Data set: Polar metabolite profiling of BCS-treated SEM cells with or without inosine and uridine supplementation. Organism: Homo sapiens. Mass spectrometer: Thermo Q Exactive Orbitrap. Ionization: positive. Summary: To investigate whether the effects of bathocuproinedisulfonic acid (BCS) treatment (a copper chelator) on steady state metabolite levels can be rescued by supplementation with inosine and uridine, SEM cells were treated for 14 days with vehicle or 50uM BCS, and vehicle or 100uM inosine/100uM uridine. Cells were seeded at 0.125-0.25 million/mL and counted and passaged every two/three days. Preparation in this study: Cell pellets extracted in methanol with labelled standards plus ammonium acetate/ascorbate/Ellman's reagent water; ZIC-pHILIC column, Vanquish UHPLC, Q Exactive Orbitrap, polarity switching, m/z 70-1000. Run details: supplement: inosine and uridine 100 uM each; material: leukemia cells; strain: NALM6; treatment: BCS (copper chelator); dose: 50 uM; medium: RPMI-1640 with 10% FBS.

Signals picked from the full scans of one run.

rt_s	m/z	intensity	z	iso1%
788	271.226	5.0e4	-	-
788	153.091	5.0e4	-	-
790	362.029	1.5e5	-	-
790	993.305	7.7e4	-	-
790	250.051	7.5e4	-	-
790	382.014	7.4e4	-	-
790	152.034	6.1e4	-	-
790	390.958	5.6e4	-	-
791	385.072	5.6e4	-	-
794	659.824	1.3e5	-	-
794	621.944	7.1e4	-	-
794	266.172	5.4e4	-	-
797	468.182	6.1e4	-	-
798	714.642	2.6e5	-	-
798	714.809	2.6e5	-	-
798	659.670	9.9e4	-	-
798	659.978	8.6e4	-	-
798	168.066	4.9e4	-	-
799	779.608	1.1e5	-	-
799	712.362	5.7e4	-	-
800	714.558	2.0e5	-	-
800	779.881	8.4e4	-	-
801	779.517	9.9e4	-	-
801	706.368	5.5e4	-	-
803	169.095	1.9e5	-	-
803	358.200	4.8e4	-	-
803	481.082	4.8e4	-	-
804	779.699	1.2e5	-	-
804	154.130	7.2e4	-	-
805	154.124	2.4e5	-	-
805	191.077	1.6e5	-	-
805	90.095	1.4e5	-	-
805	779.426	1.0e5	-	-
805	715.142	7.5e4	-	-
806	84.081	2.5e5	-	-
806	199.091	7.7e4	-	-
806	220.133	4.6e4	-	-
807	129.102	2.7e5	-	-
807	137.116	1.2e5	-	-
807	177.109	1.2e5	-	-
807	714.391	9.6e4	-	-
809	136.100	1.3e5	-	-
809	779.791	1.2e5	-	-
809	828.756	7.4e4	-	-
809	118.090	6.1e4	-	-
809	399.144	4.6e4	-	-
810	618.198	7.3e4	-	-
811	712.219	6.1e4	-	-
812	857.369	5.4e4	-	-
815	214.032	5.2e4	-	-
815	621.942	5.2e4	-	-
816	712.362	5.5e4	-	-
816	118.082	5.2e4	-	-
822	70.065	2.3e5	-	-
822	401.032	5.8e4	-	-
822	386.995	5.5e4	-	-
822	163.071	4.6e4	-	-
823	371.021	2.2e5	1	16
823	180.894	5.5e4	-	-
823	118.091	5.3e4	-	-
824	349.040	2.0e5	-	-
824	192.138	5.3e4	-	-
824	143.082	4.7e4	-	-
825	366.066	5.3e5	1	15
825	175.055	2.7e5	-	-
825	618.198	7.0e4	-	-
827	270.148	2.3e5	-	-
827	393.003	8.7e4	-	-
828	428.036	1.1e5	-	-
828	281.029	6.9e4	-	-
829	175.129	6.6e5	-	-
829	175.179	3.4e5	-	-
829	163.050	5.8e4	-	-
829	706.368	5.4e4	-	-
830	175.143	1.4e5	-	-
830	712.076	8.7e4	-	-
830	560.109	8.1e4	-	-
830	283.078	4.8e4	-	-
831	188.176	3.5e5	-	-
831	175.106	3.0e5	-	-
831	621.693	1.8e5	-	-
831	827.755	1.1e5	-	-
831	617.822	8.0e4	-	-
831	305.268	5.6e4	-	-
831	172.170	5.1e4	-	-
831	161.165	4.9e4	-	-
831	476.306	4.6e4	-	-
833	129.138	5.6e5	-	-
833	137.071	5.8e4	-	-
833	113.071	5.2e4	-	-
834	175.111	9.8e5	-	-
834	70.065	8.5e5	1	6
834	175.180	5.8e5	-	-
834	175.054	2.9e5	-	-
834	73.063	1.6e5	-	-
834	185.118	1.1e5	-	-
834	241.065	6.7e4	-	-
834	198.113	5.5e4	-	-
835	177.123	5.4e5	1	11
835	175.109	4.1e5	-	-
835	714.560	1.9e5	-	-
835	317.050	1.3e5	-	-
835	339.031	6.5e4	-	-
835	167.034	4.9e4	-	-
835	158.117	4.8e4	-	-
836	147.168	2.1e5	-	-
836	175.138	1.4e5	-	-
836	621.819	1.0e5	-	-
836	117.113	5.8e4	-	-
836	539.994	4.7e4	-	-
836	191.164	4.6e4	-	-
837	218.186	2.4e5	-	-
837	349.230	1.7e5	-	-
837	207.109	1.7e5	-	-
837	393.194	1.3e5	-	-
837	87.079	1.2e5	-	-
837	203.223	9.0e4	-	-
838	371.212	2.6e5	-	-
838	119.085	2.1e5	-	-
838	714.644	2.0e5	-	-
838	138.105	1.8e5	-	-
838	238.114	1.2e5	-	-
838	187.131	7.6e4	-	-
838	237.081	7.3e4	-	-
838	381.220	6.7e4	-	-
840	219.083	5.0e5	-	-
840	386.206	2.4e5	-	-
840	74.023	1.6e5	-	-
840	73.063	1.5e5	-	-
840	355.154	1.3e5	-	-
840	295.068	1.3e5	-	-
840	75.075	1.2e5	-	-
840	180.102	7.1e4	-	-
840	229.091	6.3e4	-	-
840	117.074	5.7e4	-	-
840	180.074	5.3e4	-	-
840	328.109	5.3e4	-	-
840	156.138	4.8e4	-	-
840	469.179	4.7e4	-	-
840	155.010	4.7e4	-	-
840	185.076	4.7e4	-	-
840	317.059	4.7e4	-	-
841	184.124	8.1e5	-	-
841	129.139	7.5e5	1	8
841	175.131	2.9e5	-	-
841	157.170	2.7e5	-	-
841	253.096	2.1e5	-	-
841	219.109	1.6e5	-	-
841	779.701	8.3e4	-	-
841	114.102	5.7e4	-	-
842	175.183	4.8e5	-	-
842	213.075	1.5e5	-	-
842	167.104	1.4e5	-	-
842	160.181	1.3e5	-	-
842	112.112	1.2e5	-	-
842	235.056	1.1e5	-	-
842	198.104	9.7e4	-	-
842	118.090	7.9e4	-	-
842	570.457	6.1e4	-	-
842	447.198	5.9e4	-	-
842	506.257	5.4e4	-	-
842	136.076	4.7e4	-	-
843	175.057	6.5e5	-	-
843	157.108	2.3e5	-	-
843	175.136	1.5e5	-	-
843	714.894	7.5e4	-	-
843	122.084	6.3e4	-	-
843	752.514	4.8e4	-	-
843	237.169	4.8e4	-	-
844	175.103	2.0e5	-	-
844	179.090	1.7e5	-	-
844	712.078	1.5e5	-	-
844	185.134	1.4e5	-	-
844	131.129	8.9e4	-	-
844	438.221	6.4e4	-	-
844	415.176	5.0e4	-	-
846	118.089	1.1e5	-	-
846	331.002	5.5e4	-	-
846	432.280	5.4e4	-	-
846	322.295	5.0e4	-	-
847	175.059	3.7e5	-	-
847	184.130	2.9e5	-	-
847	175.092	1.5e5	-	-
847	208.170	6.9e4	-	-
848	617.822	1.7e5	-	-
848	384.295	5.2e4	-	-
849	277.179	4.7e4	-	-
850	175.111	7.6e5	-	-
850	766.776	9.0e4	-	-
850	185.193	6.9e4	-	-
851	175.184	1.7e5	-	-
853	175.111	7.0e5	-	-
854	70.065	4.7e5	-	-
854	187.132	7.4e4	-	-
854	198.113	4.7e4	-	-
854	256.263	4.6e4	-	-
855	74.096	5.6e5	-	-
855	185.120	7.2e4	-	-
855	993.906	6.0e4	-	-
856	766.930	5.1e4	-	-
857	714.642	8.8e4	-	-
857	367.093	6.7e4	-	-
857	539.993	5.8e4	-	-
857	180.066	4.9e4	-	-
859	993.303	6.7e4	-	-
860	526.104	8.0e4	-	-
860	252.163	6.1e4	-	-
861	189.135	5.3e5	-	-
861	712.007	6.5e4	-	-
861	220.925	4.8e4	-	-
865	190.138	4.9e4	-	-
867	175.179	1.5e5	-	-
871	706.082	6.9e4	-	-
871	117.113	4.9e4	-	-
873	714.809	6.4e4	-	-
874	175.059	9.0e4	-	-
875	618.323	5.8e4	-	-
881	714.726	4.9e4	-	-
890	119.085	1.9e5	-	-
891	993.705	4.6e4	-	-
895	101.071	3.7e5	-	-
895	714.559	1.1e5	-	-
896	118.090	8.0e4	-	-
897	712.077	5.5e4	-	-
901	119.086	1.8e5	-	-
902	554.905	4.9e4	-	-
903	160.076	2.3e5	-	-
903	450.930	1.4e5	-	-
903	431.003	5.1e4	-	-
908	430.000	3.2e5	-	-
908	175.181	4.8e4	-	-
909	434.956	1.6e5	1	20
909	456.938	1.2e5	-	-
910	993.705	4.6e4	-	-
911	119.086	1.8e5	-	-
915	118.091	4.6e4	-	-
916	147.076	1.9e5	-	-
916	175.127	5.1e4	-	-
918	618.198	9.5e4	-	-
918	712.362	4.7e4	-	-
921	164.085	7.1e4	-	-
921	617.822	6.4e4	-	-
921	177.102	6.1e4	-	-
922	621.067	5.8e4	-	-
926	116.045	1.1e5	-	-
931	134.056	1.1e5	-	-
931	236.124	7.1e4	-	-
934	798.997	1.3e5	-	-
936	118.089	7.8e4	-	-
936	233.077	7.5e4	-	-
936	283.078	6.4e4	-	-
936	391.960	5.2e4	-	-
936	227.128	4.6e4	-	-
937	206.114	6.3e4	-	-
938	712.219	5.4e4	-	-
938	800.000	5.3e4	-	-
938	294.115	4.8e4	-	-
940	621.568	1.5e5	-	-
940	175.113	5.4e4	-	-
942	706.225	4.9e4	-	-
945	119.082	5.3e4	-	-
946	617.947	1.4e5	-	-
948	262.143	5.1e4	-	-
951	827.922	1.2e5	-	-
951	712.362	5.7e4	-	-
951	256.263	5.3e4	-	-
952	618.072	8.1e4	-	-
955	144.077	6.3e4	-	-
956	104.071	4.9e5	-	-
956	232.043	9.6e4	-	-
956	152.057	5.4e4	-	-
957	166.071	7.6e4	-	-
959	119.086	2.3e5	-	-
959	396.915	5.3e4	-	-
959	400.887	4.9e4	-	-
961	109.101	5.1e4	-	-
961	126.066	4.6e4	-	-
966	712.363	4.8e4	-	-
967	120.066	5.3e5	-	-
967	162.087	8.5e4	-	-
968	621.067	7.3e4	-	-
971	256.983	6.3e4	-	-
972	176.103	5.0e5	-	-
973	621.819	7.4e4	-	-
973	310.310	5.0e4	-	-
974	311.944	5.0e4	-	-
975	706.081	6.3e4	-	-
975	100.087	5.7e4	-	-
975	710.649	5.5e4	-	-
978	138.076	7.3e4	-	-
979	232.093	1.1e5	-	-
979	216.196	5.4e4	-	-
983	89.071	5.4e4	-	-
984	223.945	5.3e4	-	-
986	224.979	6.6e4	-	-
986	274.994	5.4e4	-	-
986	244.023	4.8e4	-	-
986	238.089	4.6e4	-	-
990	223.096	4.8e4	-	-
991	164.103	7.4e5	-	-
991	261.121	6.7e4	-	-
991	278.211	4.8e4	-	-
992	617.822	8.9e4	-	-
992	280.983	4.6e4	-	-
994	421.000	4.8e4	-	-
996	119.085	2.0e5	-	-
1000	145.061	5.4e4	-	-
1004	163.071	7.0e5	1	7
1006	618.323	6.3e4	-	-
1008	269.060	4.7e4	-	-
1009	621.067	5.5e4	-	-
1012	375.937	7.8e4	-	-
1015	618.198	7.2e4	-	-
1015	378.900	5.5e4	-	-
1016	322.910	5.2e4	-	-
1020	452.880	6.2e4	-	-
1024	351.937	8.9e4	-	-
1027	118.089	1.0e5	-	-
1031	119.085	2.0e5	-	-
1040	712.220	5.8e4	-	-
1047	119.085	2.1e5	-	-
